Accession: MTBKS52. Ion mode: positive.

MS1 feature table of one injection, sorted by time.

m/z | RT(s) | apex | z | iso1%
110.518 | 653 | 1.1e1 | - | -
184.989 | 654 | 8.7e1 | - | -
113.013 | 654 | 2.7e1 | - | -
141.962 | 654 | 8.3e1 | - | -
147.049 | 655 | 3.0e0 | - | -
271.912 | 656 | 4.1e0 | - | -
129.052 | 656 | 7.1e0 | - | -
200.008 | 657 | 8.5e0 | - | -
143.957 | 657 | 2.3e1 | - | -
201.991 | 657 | 3.0e0 | - | -
113.961 | 658 | 4.3e1 | - | -
147.961 | 658 | 9.4e0 | - | -
170.983 | 658 | 5.1e0 | - | -
130.969 | 658 | 6.7e1 | - | -
182.959 | 658 | 1.9e1 | - | -
110.023 | 659 | 6.8e1 | - | -
241.888 | 660 | 4.7e1 | - | -
185.998 | 660 | 1.0e1 | - | -
101.008 | 660 | 8.6e0 | - | -
115.954 | 660 | 7.7e0 | - | -
236.964 | 660 | 1.2e1 | - | -
102.038 | 660 | 9.1e0 | - | -
110.020 | 661 | 7.9e1 | - | -
182.984 | 661 | 5.5e1 | - | -
115.965 | 662 | 1.8e1 | - | -
100.514 | 662 | 3.4e1 | - | -
158.006 | 662 | 1.9e1 | - | -
101.045 | 663 | 7.9e0 | - | -
102.510 | 663 | 6.1e0 | - | -
113.014 | 664 | 2.1e1 | - | -
172.980 | 664 | 1.8e1 | - | -
146.984 | 664 | 8.1e0 | - | -
143.965 | 664 | 3.5e1 | - | -
102.099 | 664 | 6.1e0 | - | -
129.030 | 665 | 8.3e0 | - | -
147.050 | 665 | 6.1e0 | - | -
144.983 | 665 | 1.6e1 | - | -
141.963 | 666 | 8.3e1 | - | -
111.522 | 666 | 4.8e1 | - | -
313.899 | 666 | 9.1e0 | - | -
101.505 | 666 | 7.7e0 | - | -
149.992 | 666 | 7.1e0 | - | -
139.986 | 667 | 3.3e1 | - | -
125.964 | 667 | 9.1e0 | - | -
172.977 | 668 | 1.9e1 | - | -
100.014 | 668 | 1.5e1 | - | -
282.904 | 668 | 1.4e1 | - | -
111.524 | 670 | 4.6e1 | - | -
149.954 | 670 | 1.5e1 | - | -
113.017 | 670 | 2.6e1 | - | -
101.023 | 670 | 7.8e0 | - | -
126.974 | 671 | 1.1e1 | - | -
241.893 | 672 | 4.4e1 | - | -
110.019 | 673 | 8.5e1 | - | -
143.959 | 673 | 3.3e1 | - | -
184.985 | 674 | 7.9e1 | - | -
182.983 | 674 | 5.4e1 | - | -
112.518 | 674 | 2.5e1 | - | -
165.972 | 674 | 1.1e1 | - | -
156.972 | 675 | 3.0e1 | - | -
140.960 | 675 | 1.3e1 | - | -
169.964 | 675 | 8.1e0 | - | -
408.806 | 675 | 5.7e0 | - | -
137.970 | 675 | 7.1e0 | - | -
100.509 | 676 | 5.5e1 | - | -
111.967 | 676 | 1.2e1 | - | -
111.465 | 676 | 4.1e0 | - | -
128.956 | 677 | 2.8e1 | - | -
188.953 | 678 | 5.1e0 | - | -
113.017 | 678 | 2.9e1 | - | -
128.943 | 678 | 1.6e1 | - | -
111.515 | 679 | 3.4e1 | - | -
112.518 | 680 | 2.9e1 | - | -
149.963 | 680 | 1.5e1 | - | -
130.970 | 680 | 5.7e1 | - | -
113.961 | 680 | 3.2e1 | - | -
102.096 | 680 | 4.1e0 | - | -
153.980 | 681 | 1.5e1 | - | -
114.018 | 681 | 1.0e1 | - | -
125.962 | 681 | 9.8e0 | - | -
241.893 | 682 | 4.9e1 | - | -
115.959 | 682 | 1.0e1 | - | -
187.955 | 682 | 5.2e0 | - | -
165.977 | 682 | 1.4e1 | - | -
142.954 | 682 | 6.1e0 | - | -
110.935 | 683 | 3.0e0 | - | -
184.991 | 683 | 8.0e1 | - | -
142.990 | 683 | 1.5e1 | - | -
119.051 | 684 | 7.8e0 | - | -
112.962 | 684 | 7.1e0 | - | -
140.956 | 685 | 1.2e1 | - | -
113.966 | 686 | 4.2e1 | - | -
101.067 | 686 | 1.9e1 | - | -
139.026 | 686 | 1.1e1 | - | -
148.965 | 686 | 9.3e0 | - | -
114.972 | 686 | 7.1e0 | - | -
140.995 | 687 | 2.8e1 | - | -
102.507 | 687 | 6.1e0 | - | -
537.283 | 688 | 2.1e1 | - | -
141.963 | 688 | 8.7e1 | - | -
113.015 | 688 | 3.0e1 | - | -
147.973 | 688 | 1.1e1 | - | -
101.064 | 690 | 1.8e1 | - | -
109.026 | 690 | 6.5e0 | - | -
113.971 | 691 | 3.8e1 | - | -
158.011 | 691 | 1.9e1 | - | -
159.960 | 691 | 1.8e1 | - | -
102.089 | 691 | 6.2e0 | - | -
139.016 | 692 | 1.2e1 | - | -
160.961 | 692 | 6.5e0 | - | -
370.822 | 692 | 6.1e0 | - | -
102.025 | 692 | 9.1e0 | - | -
127.990 | 693 | 3.0e0 | - | -
187.959 | 694 | 7.1e0 | - | -
303.864 | 695 | 1.2e1 | - | -
126.966 | 695 | 9.1e0 | - | -
111.523 | 696 | 6.2e1 | - | -
111.975 | 696 | 1.2e1 | - | -
182.976 | 696 | 5.9e1 | - | -
110.520 | 696 | 1.3e1 | - | -
224.997 | 696 | 1.2e1 | - | -
130.026 | 696 | 7.1e0 | - | -
159.971 | 697 | 1.8e1 | - | -
142.991 | 697 | 1.3e1 | - | -
112.253 | 697 | 4.1e0 | - | -
101.010 | 697 | 1.1e1 | - | -
165.985 | 698 | 2.1e1 | - | -
102.031 | 698 | 1.6e1 | - | -
151.998 | 698 | 7.1e0 | - | -
130.973 | 698 | 4.8e1 | - | -
139.991 | 698 | 4.6e1 | - | -
478.275 | 698 | 2.3e1 | - | -
143.007 | 699 | 7.4e0 | - | -
358.836 | 699 | 4.1e0 | - | -
241.883 | 700 | 4.3e1 | - | -
137.967 | 700 | 7.0e0 | - | -
100.007 | 701 | 1.3e1 | - | -
109.527 | 701 | 9.9e0 | - | -
111.521 | 701 | 6.0e1 | - | -
128.950 | 702 | 2.7e1 | - | -
153.965 | 702 | 1.0e1 | - | -
158.030 | 703 | 7.1e0 | - | -
199.994 | 703 | 1.2e1 | - | -
102.026 | 703 | 1.2e1 | - | -
141.001 | 704 | 1.9e1 | - | -
119.010 | 704 | 4.1e0 | - | -
154.986 | 704 | 3.7e1 | - | -
126.973 | 704 | 1.4e1 | - | -
156.989 | 704 | 1.4e1 | - | -
204.980 | 704 | 6.5e0 | - | -
143.964 | 705 | 4.7e1 | - | -
113.017 | 705 | 3.1e1 | - | -
110.522 | 705 | 1.5e1 | - | -
188.989 | 705 | 9.1e0 | - | -
137.971 | 706 | 9.8e0 | - | -
160.978 | 706 | 8.1e0 | - | -
143.959 | 707 | 4.2e1 | - | -
100.020 | 708 | 1.8e1 | - | -
172.988 | 708 | 1.5e1 | - | -
147.960 | 708 | 1.3e1 | - | -
112.519 | 709 | 3.6e1 | - | -
146.981 | 709 | 7.8e0 | - | -
100.008 | 709 | 1.1e1 | - | -
144.985 | 710 | 1.8e1 | - | -
101.512 | 710 | 8.0e0 | - | -
128.954 | 710 | 3.4e1 | - | -
113.964 | 711 | 4.2e1 | - | -
145.945 | 711 | 3.1e1 | - | -
129.037 | 712 | 1.4e1 | - | -
241.885 | 712 | 4.4e1 | - | -
112.521 | 712 | 3.5e1 | - | -
185.984 | 712 | 1.0e1 | - | -
285.899 | 712 | 8.1e0 | - | -
100.511 | 713 | 6.1e1 | - | -
269.196 | 713 | 7.1e0 | - | -
313.241 | 714 | 4.1e1 | - | -
130.972 | 714 | 3.7e1 | - | -
101.000 | 714 | 6.1e0 | - | -
143.966 | 715 | 5.4e1 | - | -
110.524 | 716 | 1.5e1 | - | -
274.905 | 716 | 1.1e1 | - | -
102.032 | 716 | 1.0e1 | - | -
154.970 | 717 | 4.8e1 | - | -
128.950 | 717 | 2.4e1 | - | -
153.971 | 717 | 2.3e1 | - | -
358.250 | 717 | 1.7e1 | - | -
159.973 | 717 | 1.3e1 | - | -
119.057 | 717 | 5.1e0 | - | -
111.523 | 717 | 5.7e1 | - | -
102.504 | 717 | 6.8e0 | - | -
152.982 | 717 | 5.4e0 | - | -
149.962 | 718 | 2.0e1 | - | -
113.021 | 718 | 3.0e1 | - | -
101.076 | 718 | 1.8e1 | - | -
143.961 | 719 | 4.9e1 | - | -
115.965 | 719 | 1.7e1 | - | -
459.306 | 719 | 1.6e1 | - | -
159.983 | 719 | 1.0e1 | - | -
113.966 | 719 | 3.7e1 | - | -
111.517 | 720 | 4.7e1 | - | -
114.015 | 720 | 1.1e1 | - | -
130.014 | 720 | 9.1e0 | - | -
101.509 | 720 | 8.7e0 | - | -
358.278 | 720 | 2.2e1 | - | -
306.881 | 720 | 1.0e1 | - | -
102.027 | 721 | 1.3e1 | - | -
183.972 | 723 | 1.1e1 | - | -
241.885 | 724 | 4.4e1 | - | -
101.012 | 724 | 7.1e0 | - | -
223.992 | 725 | 6.4e1 | - | -
130.971 | 725 | 3.8e1 | - | -
101.074 | 725 | 3.2e1 | - | -
153.970 | 725 | 1.9e1 | - | -
149.957 | 725 | 1.3e1 | - | -
114.012 | 725 | 9.1e0 | - | -
151.964 | 725 | 6.3e0 | - | -
445.318 | 726 | 6.1e1 | - | -
284.903 | 726 | 1.6e1 | - | -
108.023 | 726 | 1.2e1 | - | -
172.973 | 727 | 1.8e1 | - | -
110.512 | 727 | 8.1e0 | - | -
128.957 | 727 | 2.3e1 | - | -
140.949 | 727 | 2.2e1 | - | -
112.520 | 728 | 3.6e1 | - | -
171.994 | 728 | 1.3e1 | - | -
201.014 | 728 | 8.1e0 | - | -
190.986 | 728 | 6.1e0 | - | -
371.282 | 729 | 4.1e1 | - | -
101.039 | 730 | 9.6e0 | - | -
197.000 | 730 | 5.1e0 | - | -
241.888 | 730 | 3.8e1 | - | -
100.510 | 731 | 5.8e1 | - | -
128.950 | 731 | 2.2e1 | - | -
145.953 | 732 | 3.0e1 | - | -
111.711 | 732 | 5.1e0 | - | -
223.994 | 732 | 5.4e1 | - | -
415.308 | 732 | 3.8e1 | - | -
100.009 | 732 | 1.5e1 | - | -
446.316 | 732 | 1.5e1 | - | -
496.351 | 733 | 5.2e1 | - | -
130.973 | 733 | 3.4e1 | - | -
139.983 | 733 | 4.2e1 | - | -
112.515 | 733 | 3.1e1 | - | -
158.005 | 733 | 1.8e1 | - | -
110.966 | 733 | 1.2e1 | - | -
102.023 | 734 | 7.1e0 | - | -
349.313 | 734 | 7.1e0 | - | -
188.996 | 735 | 8.1e0 | - | -
101.065 | 737 | 2.2e1 | - | -
110.522 | 737 | 1.2e1 | - | -
108.959 | 737 | 9.0e0 | - | -
101.006 | 738 | 7.1e0 | - | -
274.849 | 738 | 6.1e0 | - | -
125.971 | 739 | 1.7e1 | - | -
125.949 | 740 | 6.3e0 | - | -
223.988 | 741 | 6.8e1 | - | -
119.011 | 741 | 8.5e0 | - | -
159.970 | 741 | 2.0e1 | - | -
183.958 | 741 | 1.3e1 | - | -
171.989 | 742 | 1.0e1 | - | -
142.957 | 742 | 9.1e0 | - | -
126.968 | 742 | 1.7e1 | - | -
146.980 | 742 | 7.6e0 | - | -
241.883 | 743 | 5.0e1 | - | -
140.957 | 743 | 3.1e1 | - | -
197.013 | 743 | 9.1e0 | - | -
188.970 | 743 | 9.1e0 | - | -
169.981 | 743 | 9.1e0 | - | -
101.045 | 744 | 7.9e0 | - | -
110.018 | 745 | 6.4e1 | - | -
108.017 | 745 | 9.1e0 | - | -
192.997 | 745 | 8.1e0 | - | -
101.075 | 745 | 2.8e1 | - | -
138.972 | 745 | 1.4e1 | - | -
144.979 | 746 | 1.5e1 | - | -
114.020 | 746 | 1.1e1 | - | -
196.013 | 747 | 2.1e1 | - | -
285.911 | 748 | 8.1e0 | - | -
154.976 | 748 | 7.3e1 | - | -
165.985 | 748 | 4.1e1 | - | -
158.000 | 748 | 1.5e1 | - | -
241.893 | 749 | 4.4e1 | - | -
142.999 | 749 | 1.5e1 | - | -
101.501 | 750 | 6.5e0 | - | -
181.994 | 750 | 7.1e0 | - | -
101.012 | 751 | 1.0e1 | - | -
114.017 | 751 | 1.2e1 | - | -
108.966 | 751 | 1.2e1 | - | -
108.019 | 751 | 7.1e0 | - | -
145.952 | 752 | 1.7e1 | - | -
115.961 | 752 | 1.2e1 | - | -
126.976 | 752 | 1.9e1 | - | -
130.971 | 753 | 3.0e1 | - | -
140.950 | 753 | 2.2e1 | - | -
128.954 | 754 | 1.7e1 | - | -
142.981 | 755 | 2.6e1 | - | -
241.879 | 755 | 3.0e1 | - | -
113.957 | 755 | 2.6e1 | - | -
254.905 | 755 | 1.3e1 | - | -
127.978 | 756 | 9.6e0 | - | -
139.023 | 756 | 1.4e1 | - | -
113.015 | 757 | 3.7e1 | - | -
143.967 | 757 | 6.8e1 | - | -
156.983 | 758 | 1.4e1 | - | -
108.018 | 758 | 1.1e1 | - | -
139.987 | 758 | 5.8e1 | - | -
110.519 | 758 | 1.5e1 | - | -
119.011 | 758 | 1.0e1 | - | -
112.517 | 761 | 4.7e1 | - | -
114.012 | 761 | 1.2e1 | - | -
165.985 | 762 | 4.7e1 | - | -
172.971 | 763 | 2.3e1 | - | -
199.996 | 763 | 8.1e0 | - | -
102.033 | 763 | 7.1e0 | - | -
114.976 | 763 | 5.5e0 | - | -
183.990 | 764 | 1.6e1 | - | -
108.020 | 765 | 1.7e1 | - | -
101.004 | 765 | 7.1e0 | - | -
140.951 | 766 | 2.5e1 | - | -
101.074 | 766 | 2.5e1 | - | -
224.991 | 766 | 1.9e1 | - | -
165.984 | 766 | 4.9e1 | - | -
147.956 | 767 | 9.4e0 | - | -
517.376 | 768 | 1.2e1 | - | -
110.509 | 768 | 8.1e0 | - | -
610.604 | 768 | 6.1e0 | - | -
128.949 | 769 | 1.5e1 | - | -
113.020 | 770 | 4.2e1 | - | -
126.971 | 770 | 1.9e1 | - | -
113.510 | 770 | 5.1e0 | - | -
111.519 | 770 | 6.4e1 | - | -
142.986 | 770 | 2.1e1 | - | -
139.028 | 770 | 1.3e1 | - | -
115.963 | 771 | 1.4e1 | - | -
101.010 | 772 | 1.0e1 | - | -
165.987 | 772 | 4.2e1 | - | -
141.959 | 773 | 6.6e1 | - | -
100.510 | 774 | 6.1e1 | - | -
153.970 | 774 | 1.8e1 | - | -
145.982 | 774 | 9.8e0 | - | -
119.011 | 774 | 7.1e0 | - | -
102.507 | 775 | 7.1e0 | - | -
111.912 | 775 | 5.6e0 | - | -
140.997 | 776 | 5.7e1 | - | -
188.970 | 776 | 1.2e1 | - | -
115.968 | 776 | 1.6e1 | - | -
165.986 | 777 | 3.4e1 | - | -
139.017 | 777 | 1.8e1 | - | -
101.071 | 777 | 3.8e1 | - | -
100.011 | 778 | 1.3e1 | - | -
140.956 | 779 | 2.5e1 | - | -
258.871 | 779 | 9.8e0 | - | -
153.981 | 779 | 1.9e1 | - | -
110.520 | 779 | 1.3e1 | - | -
143.961 | 780 | 5.4e1 | - | -
112.966 | 780 | 8.1e0 | - | -
112.519 | 780 | 4.6e1 | - | -
100.016 | 781 | 2.1e1 | - | -
137.962 | 781 | 1.4e1 | - | -
180.009 | 782 | 4.9e0 | - | -
144.977 | 783 | 1.4e1 | - | -
112.523 | 784 | 4.4e1 | - | -
113.015 | 784 | 3.8e1 | - | -
606.573 | 784 | 6.1e0 | - | -
256.905 | 785 | 1.1e1 | - | -
149.961 | 785 | 2.0e1 | - | -
102.085 | 786 | 5.4e0 | - | -
124.964 | 786 | 1.9e1 | - | -
193.014 | 787 | 7.0e0 | - | -
165.989 | 788 | 4.7e1 | - | -
114.023 | 788 | 1.4e1 | - | -
150.000 | 788 | 1.4e1 | - | -
144.986 | 788 | 2.3e1 | - | -
102.035 | 789 | 8.7e0 | - | -
119.018 | 789 | 7.7e0 | - | -
341.274 | 789 | 2.0e1 | - | -
140.999 | 790 | 4.4e1 | - | -
143.963 | 791 | 6.7e1 | - | -
108.025 | 791 | 1.5e1 | - | -
113.015 | 791 | 4.5e1 | - | -
582.609 | 791 | 6.3e0 | - | -
101.074 | 792 | 3.1e1 | - | -
111.706 | 792 | 5.1e0 | - | -
101.502 | 793 | 1.0e1 | - | -
153.955 | 794 | 1.7e1 | - | -
166.967 | 794 | 1.4e1 | - | -
178.988 | 794 | 9.3e0 | - | -
112.520 | 794 | 4.9e1 | - | -
108.966 | 794 | 1.3e1 | - | -
108.021 | 795 | 1.4e1 | - | -
130.964 | 795 | 1.3e1 | - | -
100.510 | 795 | 7.1e1 | - | -
125.960 | 795 | 1.3e1 | - | -
154.974 | 796 | 8.4e1 | - | -
126.964 | 796 | 1.1e1 | - | -
124.956 | 796 | 8.1e0 | - | -
113.966 | 797 | 2.1e1 | - | -
225.983 | 797 | 1.2e1 | - | -
108.962 | 797 | 8.1e0 | - | -
110.019 | 797 | 8.3e1 | - | -
